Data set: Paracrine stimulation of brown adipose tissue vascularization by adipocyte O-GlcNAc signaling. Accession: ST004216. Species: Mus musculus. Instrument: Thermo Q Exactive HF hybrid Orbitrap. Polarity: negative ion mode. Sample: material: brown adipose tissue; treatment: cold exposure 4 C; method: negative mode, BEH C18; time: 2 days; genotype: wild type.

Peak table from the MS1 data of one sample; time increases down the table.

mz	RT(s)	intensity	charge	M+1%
201.1496	457	9.0e4	-	-
96.9601	457	4.4e4	-	-
448.1612	457	3.2e4	-	-
206.9703	457	1.8e4	-	-
367.2124	457	1.7e4	-	-
124.0074	457	1.5e4	-	-
553.3424	457	9.9e4	1	31
257.1756	457	5.4e4	1	13
570.3341	457	4.9e4	1	30
507.3372	457	2.9e4	-	-
508.2910	457	1.6e4	-	-
308.0985	457	1.5e4	-	-
239.0595	458	2.7e5	1	5
301.1208	458	1.2e5	1	12
223.0282	458	1.0e5	-	-
166.0227	458	4.9e4	1	12
548.3111	458	4.7e4	1	35
240.0590	458	4.0e4	-	-
565.3030	458	3.0e4	1	26
601.3276	458	1.4e4	-	-
281.1368	459	1.0e5	1	15
249.1494	459	4.5e4	-	-
355.2060	459	4.3e4	1	19
298.1270	459	3.9e4	-	-
349.1244	459	3.2e4	-	-
417.1118	459	1.5e4	-	-
271.1079	459	1.5e4	-	-
414.2608	460	4.9e4	1	21
397.2707	460	2.5e4	-	-
253.1807	460	2.2e4	-	-
259.1912	460	5.6e4	-	-
283.1912	460	3.2e4	-	-
329.2332	460	2.6e4	1	17
227.1288	460	1.9e4	-	-
308.2229	461	1.7e4	-	-
327.1635	462	2.1e5	-	-
357.1740	462	1.1e5	1	23
327.2176	462	3.6e4	1	21
321.0767	462	2.2e4	-	-
282.2072	462	2.0e4	-	-
330.1379	462	2.0e4	-	-
281.1367	463	7.7e4	-	-
369.1740	463	4.7e4	1	22
298.1270	463	3.8e4	-	-
262.0744	463	2.6e4	-	-
157.1235	463	2.5e4	-	-
349.1243	463	2.2e4	-	-
416.2290	463	1.5e4	-	-
307.1915	463	1.4e4	-	-
237.1495	464	3.0e5	1	13
129.9758	464	1.7e5	-	-
353.2332	464	1.3e5	1	20
169.1235	464	1.6e4	-	-
297.0470	464	2.0e4	-	-
371.1896	465	2.1e4	-	-
325.1478	465	1.9e4	-	-
248.0798	466	3.0e4	-	-
209.1546	466	1.3e4	-	-
425.1029	466	4.3e4	1	30
277.1443	466	3.9e4	-	-
271.1911	466	3.1e4	-	-
285.2068	468	3.1e4	-	-
200.0120	469	4.4e4	-	-
514.2837	469	1.5e5	1	26
533.3112	469	3.5e4	1	33
550.3009	469	2.6e4	-	-
523.2826	469	1.5e4	-	-
339.1635	470	4.9e4	1	20
283.1912	470	4.2e4	1	14
314.1794	470	2.8e4	-	-
369.1740	471	5.2e4	1	18
318.1744	471	1.6e4	-	-
335.0511	471	1.5e4	-	-
353.2333	471	4.8e4	1	22
272.1687	472	5.0e4	-	-
285.1640	472	2.2e4	-	-
239.1586	472	1.8e4	-	-
325.2019	474	5.1e4	1	18
305.1757	474	3.4e4	-	-
407.2399	474	2.6e4	-	-
380.2209	474	2.3e4	-	-
411.2864	474	5.3e4	1	27
390.2497	474	2.5e4	-	-
311.2226	475	1.8e5	1	19
428.2764	475	9.2e4	1	25
401.2576	475	3.0e4	1	25
294.0837	475	1.6e4	-	-
339.2177	475	1.5e4	-	-
364.2259	475	1.9e4	-	-
357.2217	475	1.6e4	-	-
342.1744	476	4.0e4	-	-
374.2547	476	2.7e4	1	21
449.1736	476	2.4e4	-	-
277.1443	476	2.4e4	-	-
129.9758	477	2.1e5	-	-
459.2022	477	1.1e5	1	28
372.2391	477	6.7e4	1	20
243.1963	477	3.7e4	1	12
272.1687	477	2.7e4	-	-
344.2392	477	2.0e4	-	-
